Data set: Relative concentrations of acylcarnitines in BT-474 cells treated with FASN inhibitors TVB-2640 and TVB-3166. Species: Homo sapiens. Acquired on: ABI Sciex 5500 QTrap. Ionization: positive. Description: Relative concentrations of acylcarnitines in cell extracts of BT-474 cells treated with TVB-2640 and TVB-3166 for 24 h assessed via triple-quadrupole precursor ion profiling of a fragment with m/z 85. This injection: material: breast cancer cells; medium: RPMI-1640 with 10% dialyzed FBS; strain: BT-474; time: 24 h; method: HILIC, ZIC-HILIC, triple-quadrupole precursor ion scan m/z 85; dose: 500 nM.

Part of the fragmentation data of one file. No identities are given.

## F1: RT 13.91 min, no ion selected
185.30   5000 / 186.30   2500 / 190.50   5000 / 194.30   5000 / 195.30   10000 / 197.00   5000 / 199.50   2500 / 200.30   5000 / 208.10   2500 / 208.30   2500 / 214.00   2500 / 218.20   7500 / 227.60   2500 / 229.60   2500 / 233.10   2500 / 233.40   5000 / 251.80   10000 / 252.00   2500 / 252.80   5000 / 256.90   5000 / 269.40   2500 / 274.00   7500 / 279.20   2500 / 299.50   2500 / 325.20   2500 / 329.50   5000 / 331.10   5000 / 334.90   2500 / 343.70   2500 / 359.80   2500 / 360.40   2500 / 420.10   2500

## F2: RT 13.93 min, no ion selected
186.50   6665 / 187.10   6665 / 194.10   3333 / 208.10   3333 / 208.40   6665 / 211.10   10000 / 213.00   3333 / 213.40   3333 / 214.00   3333 / 215.20   6665 / 228.10   6665 / 229.20   3333 / 234.20   6665 / 241.00   6665 / 257.80   6665 / 280.80   3333 / 281.00   3333 / 292.50   3333 / 296.26   10000 / 299.40   3333 / 315.20   6665 / 323.20   6665 / 342.20   3333 / 373.20   10000 / 411.50   3333

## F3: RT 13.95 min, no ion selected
185.40   5000 / 190.30   1666 / 200.10   1666 / 200.90   3333 / 202.00   1666 / 202.30   3333 / 208.40   1666 / 211.00   10000 / 218.60   3333 / 225.20   1666 / 226.90   3333 / 227.40   1666 / 227.90   1666 / 232.20   1666 / 243.90   3333 / 246.20   1666 / 248.30   1666 / 252.10   3333 / 268.90   3333 / 269.70   5000 / 271.00   1666 / 271.20   1666 / 282.40   1666 / 318.60   3333 / 320.20   1666 / 329.20   1666 / 339.70   3333 / 340.10   1666 / 361.40   3333 / 381.20   1666 / 398.10   1666

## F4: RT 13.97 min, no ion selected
185.03   6665 / 185.90   3333 / 186.30   10000 / 187.40   6665 / 188.10   3333 / 189.50   10000 / 190.50   3333 / 193.90   6665 / 195.30   6665 / 197.30   3333 / 203.20   10000 / 207.80   10000 / 208.10   6665 / 208.40   3333 / 211.40   3333 / 213.00   6665 / 217.15   3333 / 224.90   6665 / 240.80   3333 / 241.00   3333 / 243.50   3333 / 244.40   6665 / 247.20   6665 / 252.05   3333 / 263.00   6665 / 266.20   6665 / 280.30   3333 / 280.80   10000 / 296.00   6665 / 297.70   3333 / 308.90   3333 / 316.60   3333 / 326.00   6665 / 330.70   3333 / 360.20   6665 / 423.00   10000

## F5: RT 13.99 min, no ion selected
188.30   1666 / 194.00   1666 / 201.10   1666 / 201.40   3333 / 208.10   6665 / 209.00   5000 / 211.00   1666 / 211.50   10000 / 213.00   3333 / 214.20   1666 / 214.80   1666 / 215.20   5000 / 217.90   3333 / 223.70   1666 / 225.90   1666 / 228.30   1666 / 275.50   1666 / 280.10   6665 / 282.10   1666 / 282.40   3333 / 297.30   8330 / 298.40   6665 / 310.80   1666 / 330.10   1666 / 330.50   1666 / 359.50   3333 / 390.70   1666 / 394.00   1666 / 402.40   1666 / 422.00   5000 / 425.60   3333

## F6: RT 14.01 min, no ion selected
189.90   5000 / 195.00   5000 / 205.10   10000 / 211.20   10000 / 213.10   5000 / 216.80   5000 / 221.40   5000 / 227.20   5000 / 227.80   5000 / 228.35   5000 / 232.40   5000 / 247.20   10000 / 248.20   5000 / 256.50   5000 / 259.40   5000 / 263.00   5000 / 271.10   10000 / 272.20   10000 / 280.50   5000 / 290.30   10000 / 298.30   10000 / 304.40   5000 / 308.20   5000 / 373.60   5000 / 399.70   5000

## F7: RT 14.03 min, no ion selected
185.00   5000 / 186.40   5000 / 187.20   2500 / 187.40   5000 / 194.10   2500 / 200.90   2500 / 201.10   2500 / 202.00   5000 / 205.20   2500 / 206.20   2500 / 210.78   5000 / 211.20   2500 / 222.00   2500 / 222.90   5000 / 225.10   5000 / 226.97   10000 / 233.10   5000 / 245.10   2500 / 251.00   2500 / 251.90   2500 / 255.50   7500 / 263.30   7500 / 284.50   2500 / 292.00   2500 / 292.30   2500 / 301.10   2500 / 316.70   2500 / 317.20   2500 / 328.60   10000 / 335.50   2500 / 359.80   2500 / 400.50   2500

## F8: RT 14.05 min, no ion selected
186.00   2500 / 186.50   2500 / 187.90   2500 / 189.00   5000 / 194.90   5000 / 195.10   5000 / 202.00   7500 / 202.27   5000 / 208.00   5000 / 208.30   5000 / 209.40   5000 / 210.90   2500 / 211.20   2500 / 211.60   5000 / 213.55   2500 / 215.80   2500 / 225.00   2500 / 227.20   2500 / 228.00   2500 / 229.40   5000 / 230.84   7500 / 241.40   5000 / 246.30   2500 / 248.30   5000 / 251.90   2500 / 256.10   5000 / 280.10   2500 / 289.20   2500 / 292.00   2500 / 292.50   5000 / 306.20   10000 / 310.20   7500 / 356.60   5000 / 360.10   5000 / 360.30   5000 / 399.40   10000

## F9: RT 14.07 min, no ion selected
185.00   2856 / 186.93   10000 / 198.40   1428 / 201.20   2856 / 201.80   1428 / 202.70   2856 / 207.97   2856 / 208.20   5713 / 208.80   2856 / 210.90   2856 / 211.23   2856 / 212.90   1428 / 213.10   5713 / 219.10   2856 / 226.10   4285 / 226.80   1428 / 228.05   2856 / 228.30   2856 / 228.90   2856 / 229.20   4285 / 261.00   4285 / 273.10   2856 / 275.40   1428 / 292.10   2856 / 298.70   1428 / 299.00   1428 / 314.20   5713 / 315.90   1428 / 322.20   1428 / 356.40   2856 / 359.40   1428 / 360.00   2856

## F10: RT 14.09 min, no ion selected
192.20   2000 / 193.40   2000 / 197.40   6001 / 198.10   3999 / 201.90   2000 / 202.30   3999 / 202.60   2000 / 205.80   3999 / 208.34   10000 / 211.13   3999 / 213.10   3999 / 214.17   3999 / 215.10   2000 / 225.00   3999 / 228.40   2000 / 228.60   2000 / 229.60   2000 / 230.90   2000 / 236.20   3999 / 241.40   2000 / 242.20   3999 / 243.20   2000 / 246.20   2000 / 251.70   2000 / 252.90   2000 / 255.10   3999 / 261.20   3999 / 265.20   2000 / 287.20   3999 / 287.40   3999 / 289.30   3999 / 293.20   2000 / 293.50   3999 / 328.20   2000 / 343.40   3999 / 418.50   3999

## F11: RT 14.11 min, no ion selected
185.30   5000 / 202.30   1666 / 202.60   1666 / 204.10   1666 / 205.80   3333 / 208.30   3333 / 210.60   1666 / 216.85   3333 / 218.20   1666 / 227.00   1666 / 228.33   3333 / 230.10   3333 / 234.40   1666 / 240.80   1666 / 263.80   5000 / 278.60   1666 / 279.70   3333 / 294.40   1666 / 295.90   1666 / 296.90   3333 / 302.50   3333 / 327.60   5000 / 342.80   10000 / 343.90   3333 / 380.20   1666

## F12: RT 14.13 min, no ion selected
185.40   3333 / 186.00   3333 / 186.90   5000 / 192.80   3333 / 202.00   3333 / 202.30   3333 / 205.40   3333 / 208.40   3333 / 208.60   3333 / 210.90   3333 / 211.10   3333 / 212.20   1666 / 213.20   3333 / 217.00   10000 / 225.40   1666 / 226.10   8335 / 228.50   3333 / 229.40   3333 / 246.20   1666 / 254.80   3333 / 263.00   3333 / 279.30   3333 / 283.60   1666 / 286.20   3333 / 288.60   3333 / 294.30   3333 / 300.30   3333 / 305.90   6665 / 314.30   1666 / 316.00   3333 / 317.60   1666 / 330.10   1666 / 337.00   1666 / 339.10   3333 / 361.00   3333 / 386.70   3333
